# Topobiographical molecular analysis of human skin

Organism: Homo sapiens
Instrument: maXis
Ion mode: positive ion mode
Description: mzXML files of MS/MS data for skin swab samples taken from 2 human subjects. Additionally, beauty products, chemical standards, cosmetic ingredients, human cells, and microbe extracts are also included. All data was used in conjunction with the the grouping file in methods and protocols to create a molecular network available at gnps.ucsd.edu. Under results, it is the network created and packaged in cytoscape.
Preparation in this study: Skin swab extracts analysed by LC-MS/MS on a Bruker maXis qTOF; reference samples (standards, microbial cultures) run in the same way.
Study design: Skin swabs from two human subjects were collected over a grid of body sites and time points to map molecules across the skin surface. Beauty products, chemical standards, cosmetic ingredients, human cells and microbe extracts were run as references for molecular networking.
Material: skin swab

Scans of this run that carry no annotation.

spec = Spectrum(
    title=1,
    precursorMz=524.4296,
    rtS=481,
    peakList=[(133.084,9),(177.110,8),(265.163,3),(283.172,15),(313.306,9),(357.335,4),(507.424,100),(508.427,23),(509.429,5)]
)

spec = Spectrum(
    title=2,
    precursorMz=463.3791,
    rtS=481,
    peakList=[(133.084,100),(151.095,11),(155.179,7),(177.110,23),(178.112,6),(195.118,11),(239.149,66),(240.148,8),(269.280,7),(313.308,11),(357.331,8),(375.348,6),(419.368,11),(420.373,7)]
)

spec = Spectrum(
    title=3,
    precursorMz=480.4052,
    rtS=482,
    peakList=[(133.085,15),(177.110,5),(239.147,18),(313.309,4),(463.398,100),(464.401,18)]
)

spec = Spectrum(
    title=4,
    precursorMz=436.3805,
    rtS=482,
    peakList=[(133.085,12),(177.112,6),(195.121,32),(196.124,4),(313.310,4),(419.372,100),(420.375,22),(421.377,3)]
)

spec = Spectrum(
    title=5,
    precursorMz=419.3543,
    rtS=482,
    peakList=[(89.056,6),(107.069,13),(127.148,7),(133.085,67),(134.087,6),(151.095,16),(169.195,8),(177.110,21),(195.121,100),(196.125,16),(225.255,11),(269.284,8),(313.306,18),(357.331,8)]
)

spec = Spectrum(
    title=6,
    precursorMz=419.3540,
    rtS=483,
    peakList=[(125.130,8),(133.084,86),(134.086,7),(141.162,18),(151.094,22),(155.177,8),(177.111,40),(183.207,8),(195.121,100),(196.128,14),(225.255,8),(313.308,14),(375.346,11),(405.355,7)]
)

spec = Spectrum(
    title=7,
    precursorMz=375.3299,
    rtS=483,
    peakList=[(89.057,8),(107.071,5),(127.146,7),(128.060,4),(133.085,28),(134.086,7),(137.138,4),(139.077,4),(141.163,14),(151.095,100),(152.099,11),(155.180,7),(261.112,4),(337.100,6)]
)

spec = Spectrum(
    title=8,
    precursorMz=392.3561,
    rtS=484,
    peakList=[(133.084,30),(141.162,4),(151.095,100),(152.098,5),(225.257,5),(313.310,4),(375.345,83),(376.348,20),(377.352,3)]
)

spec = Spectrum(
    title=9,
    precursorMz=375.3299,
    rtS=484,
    peakList=[(133.084,39),(151.095,100),(152.097,11),(155.178,23),(169.189,7),(170.199,7),(225.268,8),(303.291,7),(308.839,7),(309.983,7),(328.030,6),(337.295,6),(341.268,6),(373.378,6)]
)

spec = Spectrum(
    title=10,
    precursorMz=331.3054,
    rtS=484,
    peakList=[(105.031,16),(106.037,6),(107.069,42),(109.072,6),(111.979,6),(113.132,7),(149.026,7),(149.058,100),(150.064,10),(169.194,7),(191.023,6),(225.255,6),(270.283,6),(295.183,7)]
)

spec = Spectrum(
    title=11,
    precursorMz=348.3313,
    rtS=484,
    peakList=[(97.102,7),(107.069,100),(108.072,19),(111.113,9),(125.129,5),(128.149,9),(141.163,10),(142.168,6),(151.093,5),(300.931,5),(331.319,63),(332.000,5),(332.319,18),(333.318,6)]
)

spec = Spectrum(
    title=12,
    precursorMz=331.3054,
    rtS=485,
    peakList=[(97.065,7),(104.072,6),(105.031,19),(107.068,50),(108.069,7),(113.128,15),(127.143,7),(136.879,6),(141.161,10),(149.059,100),(150.060,12),(151.096,7),(163.143,8),(183.132,6)]
)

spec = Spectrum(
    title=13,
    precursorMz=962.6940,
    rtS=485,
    peakList=[(115.108,40),(120.079,34),(153.089,30),(173.150,69),(205.137,30),(213.155,35),(219.041,35),(231.190,100),(233.168,31),(235.167,32),(289.236,35),(349.292,34),(529.272,32),(945.696,43)]
)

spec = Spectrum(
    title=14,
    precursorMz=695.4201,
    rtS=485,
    peakList=[(99.044,6),(163.074,8),(209.158,7),(245.043,7),(267.089,7),(291.166,7),(351.175,6),(353.296,24),(365.133,100),(366.138,13),(367.140,8),(381.108,10),(459.314,11),(529.318,7)]
)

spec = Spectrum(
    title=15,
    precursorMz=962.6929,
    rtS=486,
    peakList=[(109.065,23),(115.111,58),(167.105,23),(173.151,100),(231.195,44),(289.234,36),(291.215,32),(305.247,27),(307.241,25),(368.385,23),(492.329,24),(624.327,24),(945.710,40),(959.600,38)]
)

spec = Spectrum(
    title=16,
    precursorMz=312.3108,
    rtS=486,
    peakList=[(115.963,52),(143.103,46),(149.062,100),(191.179,39),(253.148,39),(264.072,39),(285.913,43),(310.126,72),(310.312,39)]
)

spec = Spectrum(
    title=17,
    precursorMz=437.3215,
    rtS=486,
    peakList=[(93.076,36),(105.073,42),(133.085,71),(145.102,64),(147.114,39),(159.123,42),(177.111,55),(189.167,39),(195.115,94),(199.153,35),(215.150,36),(231.140,62),(251.140,54),(419.371,100)]
)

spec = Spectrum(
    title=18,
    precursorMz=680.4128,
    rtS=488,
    peakList=[(97.095,5),(250.077,5),(279.178,5),(337.103,63),(338.110,9),(364.207,5),(365.132,100),(366.138,27),(409.208,5),(598.482,7),(607.458,5),(629.499,6),(677.439,9),(677.568,9)]
)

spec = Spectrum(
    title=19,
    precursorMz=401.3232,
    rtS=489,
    peakList=[(95.084,26),(117.070,16),(163.076,17),(163.151,16),(207.135,16),(208.126,16),(209.186,17),(238.189,19),(291.265,100),(292.269,17),(324.171,18),(383.324,30),(399.243,19),(399.308,30)]
)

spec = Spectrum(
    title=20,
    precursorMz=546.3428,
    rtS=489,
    peakList=[(158.074,6),(204.156,6),(239.144,8),(337.107,7),(338.103,7),(407.334,8),(449.382,100),(450.386,32),(451.385,8),(466.409,49),(467.410,26),(468.348,7),(529.346,7),(543.417,6)]
)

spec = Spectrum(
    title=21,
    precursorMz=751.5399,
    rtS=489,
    peakList=[(95.048,47),(129.047,47),(173.151,95),(175.124,44),(304.907,44),(337.097,74),(365.135,100),(439.344,70),(511.297,44),(542.871,47),(665.503,47),(749.402,98),(749.489,63),(749.600,51)]
)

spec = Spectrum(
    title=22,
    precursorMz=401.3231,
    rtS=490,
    peakList=[(97.065,33),(105.032,35),(107.086,38),(109.101,43),(129.069,33),(147.083,35),(159.119,33),(167.149,68),(253.193,39),(271.202,36),(272.198,42),(291.263,100),(399.249,43),(399.309,33)]
)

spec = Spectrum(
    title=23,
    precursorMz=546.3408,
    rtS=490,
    peakList=[(109.101,6),(115.076,5),(121.064,7),(133.082,5),(196.101,5),(337.110,10),(449.382,100),(450.388,18),(451.383,12),(457.284,6),(466.410,46),(467.414,6),(468.410,10),(543.420,11)]
)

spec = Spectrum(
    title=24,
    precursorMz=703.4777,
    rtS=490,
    peakList=[(133.087,5),(163.072,10),(175.102,3),(234.111,3),(337.101,7),(343.150,7),(365.133,100),(366.137,5),(377.212,4),(407.364,3),(463.345,5),(605.464,4),(700.517,5),(701.460,4)]
)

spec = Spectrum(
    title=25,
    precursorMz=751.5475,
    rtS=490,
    peakList=[(115.109,67),(173.153,100),(175.128,68),(231.191,62),(251.191,68),(269.242,70),(337.103,53),(365.135,100),(366.134,67),(448.791,47),(503.344,55),(748.652,48),(749.406,82),(749.483,80)]
)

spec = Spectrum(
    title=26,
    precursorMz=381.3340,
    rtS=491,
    peakList=[(95.083,64),(105.069,64),(111.116,92),(121.096,71),(133.101,90),(145.096,98),(147.114,63),(159.117,100),(199.147,53),(201.159,88),(227.061,56),(241.198,61),(275.274,63),(283.227,63)]
)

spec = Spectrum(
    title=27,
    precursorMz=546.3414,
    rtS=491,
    peakList=[(139.110,8),(161.078,9),(177.086,8),(211.132,7),(239.144,13),(275.201,8),(337.100,11),(449.383,100),(450.382,21),(451.383,11),(461.315,7),(466.408,72),(467.410,21),(468.415,12)]
)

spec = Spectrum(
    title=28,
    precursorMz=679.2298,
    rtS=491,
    peakList=[(91.054,5),(197.113,5),(303.250,5),(337.103,50),(338.104,21),(365.135,100),(366.138,30),(367.144,6),(399.338,5),(547.355,5),(672.990,6),(675.457,5),(677.430,5),(677.568,5)]
)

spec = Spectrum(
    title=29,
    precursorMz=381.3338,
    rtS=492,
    peakList=[(93.070,58),(105.069,81),(133.096,99),(145.099,100),(147.111,67),(159.117,88),(173.132,93),(199.145,55),(207.210,80),(233.222,54),(241.191,52),(247.237,51),(261.254,62),(275.272,51)]
)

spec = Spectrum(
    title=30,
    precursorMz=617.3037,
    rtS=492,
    peakList=[(159.075,53),(186.111,47),(265.091,49),(269.254,98),(303.122,53),(337.099,100),(497.374,78),(513.386,61),(516.322,57),(537.368,53),(577.361,59),(598.533,49),(615.442,90),(615.604,59)]
)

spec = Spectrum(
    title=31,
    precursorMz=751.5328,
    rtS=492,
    peakList=[(115.113,16),(175.128,12),(183.137,11),(211.100,10),(245.146,13),(283.117,10),(335.195,12),(365.134,20),(748.514,11),(748.598,15),(749.404,12),(749.476,100),(749.568,22),(749.713,13)]
)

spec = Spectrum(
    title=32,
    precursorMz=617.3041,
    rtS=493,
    peakList=[(142.937,34),(151.032,46),(193.040,25),(221.075,27),(239.087,50),(243.119,34),(287.140,36),(365.135,30),(405.295,27),(469.362,27),(497.379,100),(498.383,42),(538.467,42),(615.451,33)]
)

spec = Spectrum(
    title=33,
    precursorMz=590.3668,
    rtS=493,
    peakList=[(117.090,5),(133.081,9),(141.112,6),(199.128,5),(211.235,5),(313.760,5),(365.128,5),(493.408,65),(494.404,21),(510.433,100),(511.436,27),(512.437,7),(515.389,10),(525.324,5)]
)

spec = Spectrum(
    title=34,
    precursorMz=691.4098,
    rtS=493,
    peakList=[(125.095,73),(146.101,44),(179.073,45),(209.080,64),(227.125,84),(381.119,100),(397.211,52),(398.234,47),(653.461,92),(654.468,52),(671.469,53),(688.627,55),(689.428,64),(689.499,55)]
)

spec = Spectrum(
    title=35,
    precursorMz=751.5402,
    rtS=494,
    peakList=[(115.112,64),(117.091,76),(173.151,81),(211.091,37),(337.105,58),(365.128,54),(366.138,70),(407.306,36),(411.306,37),(743.553,58),(744.061,45),(747.372,42),(749.416,58),(749.477,100)]
)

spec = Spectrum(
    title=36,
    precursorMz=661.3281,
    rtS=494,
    peakList=[(142.938,32),(151.028,34),(193.044,35),(269.246,24),(295.701,24),(330.245,30),(337.104,31),(365.127,26),(497.377,28),(541.407,100),(542.410,98),(543.392,30),(581.411,33),(582.496,24)]
)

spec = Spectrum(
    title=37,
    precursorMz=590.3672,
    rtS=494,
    peakList=[(113.133,6),(131.083,10),(143.070,5),(160.042,5),(337.098,7),(493.408,56),(494.409,13),(495.417,8),(510.433,100),(511.437,35),(512.434,10),(515.381,10),(587.391,8),(588.404,5)]
)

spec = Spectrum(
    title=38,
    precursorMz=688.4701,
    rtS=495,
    peakList=[(125.094,30),(227.125,90),(228.128,14),(365.131,12),(397.220,89),(398.224,52),(399.228,9),(415.231,100),(416.234,27),(483.364,83),(484.368,26),(653.460,87),(654.464,30),(655.469,10)]
)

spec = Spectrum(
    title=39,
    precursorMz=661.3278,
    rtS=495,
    peakList=[(131.008,27),(142.939,30),(239.087,24),(309.276,22),(313.273,22),(337.101,26),(365.135,61),(366.146,19),(541.408,78),(542.406,100),(557.393,24),(581.407,28),(658.594,20),(659.460,19)]
)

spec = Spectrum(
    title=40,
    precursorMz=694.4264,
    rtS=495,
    peakList=[(99.046,60),(105.071,53),(134.105,55),(193.117,62),(200.170,55),(227.120,66),(267.154,94),(337.101,87),(365.120,55),(418.225,81),(679.492,68),(691.431,100),(692.429,66),(692.482,55)]
)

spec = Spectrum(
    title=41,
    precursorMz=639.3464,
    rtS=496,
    peakList=[(97.059,8),(149.091,9),(161.136,10),(295.183,14),(508.442,8),(515.394,17),(537.436,10),(538.442,9),(555.458,11),(559.416,100),(560.420,63),(561.422,9),(577.881,8),(637.426,10)]
)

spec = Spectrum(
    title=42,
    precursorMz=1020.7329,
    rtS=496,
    peakList=[(173.153,100),(174.144,37),(176.079,36),(190.098,39),(231.189,36),(233.184,40),(299.251,46),(324.178,36),(387.289,41),(533.374,64),(550.069,40),(1004.747,36),(1017.653,43),(1017.700,41)]
)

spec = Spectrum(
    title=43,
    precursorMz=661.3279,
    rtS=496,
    peakList=[(142.937,47),(151.033,16),(173.155,18),(239.084,44),(283.264,17),(284.269,15),(287.145,18),(317.242,18),(365.135,70),(453.359,15),(541.409,100),(542.409,49),(658.480,16),(659.605,15)]
)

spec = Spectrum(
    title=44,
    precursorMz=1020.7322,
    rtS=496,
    peakList=[(105.073,52),(125.085,54),(173.156,73),(198.113,50),(219.039,54),(231.194,54),(286.186,58),(449.355,81),(460.303,54),(495.360,58),(610.116,54),(658.124,50),(1003.750,100),(1006.728,52)]
)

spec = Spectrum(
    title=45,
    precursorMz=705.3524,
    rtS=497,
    peakList=[(163.076,6),(195.060,6),(237.162,6),(265.098,7),(309.277,6),(337.098,6),(337.273,6),(343.164,6),(365.133,100),(366.135,21),(585.431,19),(586.435,10),(601.426,7),(703.442,7)]
)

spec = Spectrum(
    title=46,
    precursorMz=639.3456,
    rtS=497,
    peakList=[(226.157,5),(233.111,5),(296.187,5),(338.106,9),(395.365,6),(436.377,5),(537.440,11),(538.432,9),(554.468,8),(559.415,100),(560.417,37),(561.430,6),(636.503,7),(637.451,7)]
)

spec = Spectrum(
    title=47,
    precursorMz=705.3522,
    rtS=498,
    peakList=[(142.937,10),(163.073,5),(221.074,4),(239.085,6),(265.100,7),(287.151,5),(344.160,4),(365.133,100),(366.137,14),(429.236,4),(585.431,49),(586.433,19),(601.425,3),(605.446,6)]
)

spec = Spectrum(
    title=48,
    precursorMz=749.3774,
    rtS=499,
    peakList=[(173.154,26),(231.200,12),(241.196,11),(298.735,16),(347.279,18),(421.366,11),(449.316,11),(629.458,100),(630.462,54),(631.468,11),(646.465,13),(648.473,29),(649.471,26),(747.480,12)]
)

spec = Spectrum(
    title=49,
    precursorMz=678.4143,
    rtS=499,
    peakList=[(105.030,6),(197.144,6),(322.262,6),(333.171,6),(337.103,63),(338.105,17),(343.314,8),(365.134,100),(366.137,27),(581.465,12),(583.487,12),(598.490,49),(599.493,42),(603.441,7)]
)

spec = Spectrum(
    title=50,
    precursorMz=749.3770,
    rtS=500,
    peakList=[(115.111,20),(117.085,16),(173.150,16),(298.740,20),(328.268,17),(337.106,19),(405.297,15),(541.402,26),(629.458,100),(630.462,75),(648.472,36),(649.473,19),(746.650,16),(747.557,33)]
)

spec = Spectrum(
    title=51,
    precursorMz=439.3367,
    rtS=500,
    peakList=[(119.083,100),(125.131,58),(131.087,68),(155.126,61),(159.123,58),(161.130,58),(213.156,66),(234.893,63),(239.157,63),(261.218,58),(369.213,71),(401.247,82),(436.419,66),(437.347,87)]
)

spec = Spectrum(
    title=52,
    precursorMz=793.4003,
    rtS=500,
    peakList=[(239.089,24),(283.118,16),(365.128,26),(366.136,21),(477.360,21),(673.483,100),(674.486,83),(675.508,28),(692.496,39),(693.499,27),(705.386,16),(790.505,22),(791.477,24),(791.577,19)]
)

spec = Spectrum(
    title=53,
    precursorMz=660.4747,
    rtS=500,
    peakList=[(97.104,37),(125.091,44),(227.124,54),(245.132,57),(313.272,39),(365.137,37),(369.228,37),(387.236,100),(388.234,54),(455.371,42),(483.367,36),(541.405,46),(625.463,91),(626.476,57)]
)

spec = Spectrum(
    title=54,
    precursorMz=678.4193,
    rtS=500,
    peakList=[(142.099,6),(175.144,6),(247.133,6),(337.103,32),(338.104,14),(365.134,100),(366.138,23),(367.147,8),(375.220,6),(403.225,7),(581.467,9),(598.486,39),(599.484,18),(603.444,15)]
)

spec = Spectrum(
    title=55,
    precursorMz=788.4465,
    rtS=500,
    peakList=[(173.132,5),(337.099,11),(365.136,4),(366.135,6),(477.344,8),(529.414,4),(673.486,13),(686.524,9),(687.548,7),(688.544,6),(691.494,100),(692.499,44),(693.502,14),(785.533,7)]
)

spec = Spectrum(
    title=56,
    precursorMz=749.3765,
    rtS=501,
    peakList=[(115.110,20),(117.090,23),(173.151,35),(195.054,16),(233.168,16),(298.740,16),(629.459,100),(630.460,63),(645.446,18),(647.458,20),(648.475,31),(649.473,31),(747.501,16),(747.552,19)]
)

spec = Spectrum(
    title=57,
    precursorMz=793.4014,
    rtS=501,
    peakList=[(239.085,25),(337.097,14),(365.135,20),(477.365,15),(503.317,17),(673.492,100),(674.494,33),(675.488,19),(691.494,24),(692.500,38),(693.504,28),(695.496,19),(789.588,19),(791.680,22)]
)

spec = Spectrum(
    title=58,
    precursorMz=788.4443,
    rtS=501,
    peakList=[(123.076,4),(331.171,4),(337.101,4),(338.113,5),(348.750,4),(477.350,4),(629.448,4),(673.483,9),(687.539,12),(688.540,4),(689.537,5),(691.494,100),(692.496,44),(693.492,19)]
)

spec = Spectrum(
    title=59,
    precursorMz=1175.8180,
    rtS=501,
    peakList=[(181.098,7),(203.171,9),(365.882,6),(397.380,28),(398.386,18),(399.385,9),(562.496,6),(595.465,13),(596.475,9),(599.425,100),(600.430,42),(601.438,15),(602.453,6),(617.438,6)]
)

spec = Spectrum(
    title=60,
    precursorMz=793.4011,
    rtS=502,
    peakList=[(195.060,15),(239.089,17),(255.234,12),(309.124,15),(365.132,19),(673.483,100),(674.488,45),(675.489,14),(691.492,18),(692.487,32),(693.496,35),(693.539,16),(715.461,12),(791.563,17)]
)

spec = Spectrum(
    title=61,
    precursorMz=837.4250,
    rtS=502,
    peakList=[(111.074,24),(173.152,29),(261.104,38),(337.106,30),(365.131,27),(499.275,24),(522.402,31),(717.511,100),(718.519,56),(736.528,62),(737.524,51),(757.553,25),(834.550,25),(835.552,30)]
)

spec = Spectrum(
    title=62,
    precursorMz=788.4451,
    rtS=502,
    peakList=[(250.249,7),(310.213,6),(365.132,14),(477.440,6),(550.393,7),(673.487,19),(674.494,11),(687.540,12),(691.493,100),(691.579,9),(692.494,61),(693.502,23),(694.500,11),(733.569,9)]
)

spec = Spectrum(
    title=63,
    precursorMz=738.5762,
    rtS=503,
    peakList=[(145.121,100),(146.125,17),(173.149,8),(217.175,27),(289.236,30),(290.237,12),(361.291,19),(362.297,9),(365.135,8),(642.513,10),(643.514,10),(721.577,10),(722.572,9),(723.594,7)]
)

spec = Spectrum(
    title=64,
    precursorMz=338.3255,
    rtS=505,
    peakList=[(114.092,50),(121.104,38),(123.115,28),(129.110,39),(142.121,34),(197.987,28),(212.200,37),(257.242,32),(299.288,28),(303.303,94),(305.311,26),(321.312,100),(322.316,50),(323.323,27)]
)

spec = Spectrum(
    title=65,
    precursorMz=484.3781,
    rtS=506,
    peakList=[(93.070,8),(101.061,7),(114.065,7),(133.101,10),(141.068,7),(141.116,7),(147.109,7),(175.110,14),(193.120,29),(194.125,10),(211.130,100),(212.132,17),(239.240,9),(337.098,7)]
)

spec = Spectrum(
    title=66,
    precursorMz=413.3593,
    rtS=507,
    peakList=[(119.083,15),(128.062,10),(141.070,11),(145.100,19),(147.114,16),(159.116,33),(161.128,14),(200.165,12),(219.172,14),(301.141,14),(355.337,11),(395.362,100),(396.371,46),(411.360,38)]
)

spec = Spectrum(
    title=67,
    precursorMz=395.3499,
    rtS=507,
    peakList=[(105.068,28),(131.083,36),(133.100,57),(145.099,100),(147.115,43),(149.020,24),(159.115,66),(173.130,30),(213.161,28),(241.191,41),(247.239,30),(255.209,26),(275.269,28),(393.293,62)]
)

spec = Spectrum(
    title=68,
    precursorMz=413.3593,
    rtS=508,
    peakList=[(95.087,20),(107.085,30),(115.053,20),(117.068,22),(119.084,28),(121.102,19),(139.076,20),(145.101,20),(159.115,38),(283.242,20),(301.139,42),(395.365,100),(396.363,23),(411.360,75)]
)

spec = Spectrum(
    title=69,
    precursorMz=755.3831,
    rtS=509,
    peakList=[(115.076,6),(175.138,6),(231.195,6),(233.171,5),(243.172,5),(299.250,5),(338.098,6),(365.133,100),(366.137,16),(367.139,10),(411.333,8),(413.271,8),(475.825,6),(752.603,11)]
)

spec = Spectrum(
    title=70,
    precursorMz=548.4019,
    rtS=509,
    peakList=[(115.111,16),(117.088,24),(173.151,31),(175.131,21),(231.189,16),(243.176,22),(270.218,21),(298.742,19),(337.100,20),(539.907,100),(540.414,49),(540.915,21),(542.390,18),(542.888,13)]
)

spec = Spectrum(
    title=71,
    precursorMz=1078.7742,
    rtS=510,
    peakList=[(115.110,100),(117.090,36),(118.094,27),(137.042,24),(173.116,25),(173.154,51),(231.196,44),(232.214,25),(289.235,27),(291.214,25),(609.433,35),(1061.800,39),(1067.999,27),(1075.663,29)]
)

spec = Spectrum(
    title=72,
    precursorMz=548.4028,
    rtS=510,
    peakList=[(115.111,17),(117.089,20),(173.151,30),(214.154,12),(269.720,16),(270.217,11),(295.222,24),(298.732,12),(539.911,100),(540.411,31),(540.913,26),(541.414,11),(541.922,14),(542.385,43)]
)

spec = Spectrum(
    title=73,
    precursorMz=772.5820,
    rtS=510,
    peakList=[(133.084,61),(141.162,69),(163.110,72),(173.137,69),(185.128,92),(253.199,78),(275.208,61),(317.224,61),(337.098,100),(365.131,67),(431.295,81),(754.519,64),(755.579,97),(770.597,78)]
)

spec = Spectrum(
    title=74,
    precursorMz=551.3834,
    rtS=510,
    peakList=[(115.110,26),(173.152,98),(214.155,25),(243.174,59),(269.716,30),(539.913,75),(540.413,100),(540.919,45),(542.393,38),(542.886,51),(543.394,37),(548.424,82),(548.926,99),(549.428,89)]
)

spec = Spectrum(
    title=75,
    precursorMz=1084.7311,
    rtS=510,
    peakList=[(127.116,27),(189.148,30),(211.140,32),(242.842,32),(365.141,40),(545.249,30),(591.408,35),(759.974,32),(819.295,29),(1062.782,44),(1072.113,29),(1079.824,100),(1080.821,87),(1081.812,79)]
)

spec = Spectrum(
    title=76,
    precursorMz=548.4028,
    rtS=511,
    peakList=[(115.110,21),(173.151,35),(214.152,10),(231.195,12),(269.717,13),(295.227,12),(298.738,21),(337.107,12),(539.912,100),(540.414,49),(540.914,19),(541.412,12),(542.392,14),(542.890,10)]
)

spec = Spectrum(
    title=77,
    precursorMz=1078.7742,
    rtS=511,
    peakList=[(91.054,25),(115.080,26),(115.111,84),(117.092,27),(161.130,26),(173.152,100),(231.196,29),(261.099,43),(365.143,27),(370.249,26),(465.327,26),(523.366,26),(941.603,26),(1061.793,46)]
)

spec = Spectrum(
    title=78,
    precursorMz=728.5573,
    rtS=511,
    peakList=[(177.111,21),(209.117,29),(227.124,51),(307.195,21),(337.102,100),(338.109,24),(365.145,27),(453.245,54),(483.369,22),(570.472,23),(711.563,88),(712.561,57),(725.506,22),(726.598,21)]
)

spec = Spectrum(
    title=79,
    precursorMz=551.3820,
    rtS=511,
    peakList=[(115.109,41),(116.113,25),(173.153,46),(270.226,25),(298.741,46),(535.453,35),(539.910,78),(540.411,100),(540.909,49),(542.393,45),(543.384,42),(548.424,72),(548.925,84),(549.424,73)]
)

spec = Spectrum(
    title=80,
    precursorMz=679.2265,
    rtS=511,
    peakList=[(134.114,3),(207.092,3),(243.189,4),(284.264,4),(285.275,4),(335.264,3),(337.104,62),(338.103,7),(365.134,100),(366.135,21),(367.137,5),(667.527,4),(676.526,4),(676.594,4)]
)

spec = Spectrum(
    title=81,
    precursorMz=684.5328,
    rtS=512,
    peakList=[(133.084,16),(149.128,11),(219.118,12),(221.136,17),(265.158,14),(338.369,12),(339.101,17),(341.336,13),(365.135,15),(366.135,20),(367.143,15),(371.226,14),(667.534,100),(668.539,50)]
)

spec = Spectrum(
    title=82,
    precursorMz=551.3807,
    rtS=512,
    peakList=[(173.150,27),(231.189,27),(269.714,19),(405.348,17),(464.364,17),(536.453,18),(539.907,51),(540.411,73),(541.412,27),(542.388,41),(543.391,28),(548.429,66),(548.927,100),(549.423,52)]
)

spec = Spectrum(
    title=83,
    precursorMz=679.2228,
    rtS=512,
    peakList=[(96.092,5),(113.131,5),(245.115,5),(283.265,6),(284.262,5),(296.269,5),(337.101,65),(338.105,12),(339.106,6),(365.135,100),(366.136,33),(367.150,7),(463.336,4),(677.462,5)]
)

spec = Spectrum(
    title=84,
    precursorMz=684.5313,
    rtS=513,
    peakList=[(133.084,31),(177.112,36),(213.112,42),(227.121,20),(282.274,23),(341.339,26),(365.140,30),(385.364,24),(415.250,23),(416.256,28),(667.536,49),(668.538,100),(669.550,24),(681.544,27)]
)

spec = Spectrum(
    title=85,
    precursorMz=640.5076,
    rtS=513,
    peakList=[(110.069,11),(112.091,11),(147.115,16),(231.205,11),(272.205,12),(309.281,12),(325.195,17),(337.097,17),(353.208,14),(367.211,15),(371.224,15),(372.222,14),(623.508,100),(624.516,61)]
)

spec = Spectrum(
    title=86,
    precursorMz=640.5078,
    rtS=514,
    peakList=[(133.085,29),(134.089,11),(177.110,18),(213.158,12),(221.138,19),(337.109,9),(341.340,12),(365.130,17),(371.225,23),(385.364,15),(623.506,100),(624.510,52),(625.515,12),(638.544,11)]
)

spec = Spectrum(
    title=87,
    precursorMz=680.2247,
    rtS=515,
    peakList=[(113.061,3),(283.263,7),(284.265,4),(337.103,64),(338.108,12),(339.108,3),(347.252,3),(365.134,100),(366.136,27),(367.136,3),(677.464,6),(678.604,3)]
)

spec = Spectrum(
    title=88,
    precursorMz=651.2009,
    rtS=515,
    peakList=[(129.990,7),(171.142,7),(181.125,7),(186.027,7),(215.159,7),(223.094,7),(251.163,7),(309.206,9),(329.306,12),(337.103,100),(338.106,29),(365.129,10),(423.336,8),(483.367,7)]
)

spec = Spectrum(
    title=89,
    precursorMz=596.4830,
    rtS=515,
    peakList=[(133.085,11),(177.112,23),(195.117,5),(221.139,9),(265.163,4),(297.315,5),(327.200,16),(328.209,6),(341.341,11),(385.368,10),(579.481,100),(580.484,41),(581.487,11),(593.505,10)]
)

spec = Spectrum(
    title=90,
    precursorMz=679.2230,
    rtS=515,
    peakList=[(283.263,8),(337.104,57),(338.107,10),(365.135,100),(366.139,29),(367.138,6),(675.483,4),(676.494,4),(676.612,3),(677.457,4)]
)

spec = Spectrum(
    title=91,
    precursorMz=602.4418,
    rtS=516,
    peakList=[(111.113,18),(142.942,19),(145.099,17),(148.079,19),(243.093,20),(261.108,46),(261.144,18),(272.199,20),(281.174,17),(311.073,18),(365.137,100),(480.814,22),(547.457,20),(599.498,21)]
)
